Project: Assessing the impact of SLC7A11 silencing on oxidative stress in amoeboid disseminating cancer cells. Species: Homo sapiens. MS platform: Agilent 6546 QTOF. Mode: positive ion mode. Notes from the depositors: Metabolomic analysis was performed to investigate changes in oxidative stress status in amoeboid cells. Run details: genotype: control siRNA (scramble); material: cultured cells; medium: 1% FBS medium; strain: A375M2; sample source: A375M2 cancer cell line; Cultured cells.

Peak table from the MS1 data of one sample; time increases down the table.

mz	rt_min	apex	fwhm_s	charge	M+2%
780.753	1.32	1.2e4	71	-	-
984.712	1.33	5.9e3	29	-	-
196.916	1.38	1.6e4	37	-	-
962.742	1.40	5.4e3	16	-	-
610.806	1.45	1.6e4	83	-	-
418.877	1.47	9.3e3	106	-	-
414.850	1.47	5.6e3	21	-	-
550.880	1.48	8.7e3	13	-	-
748.829	1.48	5.7e3	13	-	-
450.813	1.53	5.7e3	13	-	-
201.101	1.57	8.8e3	57	-	-
427.826	1.57	6.4e3	91	-	-
443.791	1.57	5.2e3	108	-	-
808.748	1.60	7.3e3	66	-	-
394.850	1.62	8.2e3	105	-	-
824.714	1.63	7.3e3	87	-	-
228.923	1.63	6.4e3	74	-	-
802.732	1.67	7.8e3	103	-	-
196.916	1.72	1.6e4	33	-	-
410.817	1.72	8.8e3	94	-	-
197.923	1.75	7.7e3	42	-	-
632.787	1.77	8.7e3	88	-	-
574.842	1.77	5.2e3	27	-	-
214.927	1.83	2.2e4	10	-	-
200.900	1.83	5.8e3	115	-	-
654.767	1.88	6.1e3	68	-	-
200.929	1.90	1.3e4	109	-	-
278.906	1.90	1.0e4	85	-	-
202.924	1.92	1.6e4	110	-	-
444.800	1.95	9.4e3	60	-	-
440.860	2.00	7.3e3	82	-	-
302.891	2.02	1.3e4	74	-	-
406.853	2.02	1.0e4	67	-	-
218.910	2.04	7.7e3	94	-	-
392.884	2.05	5.5e3	32	-	-
214.927	2.09	2.2e4	6	-	-
626.771	2.10	1.0e4	85	-	-
198.918	2.10	6.8e3	84	-	-
742.812	2.10	5.3e3	9	-	-
959.956	2.12	5.7e3	8	-	-
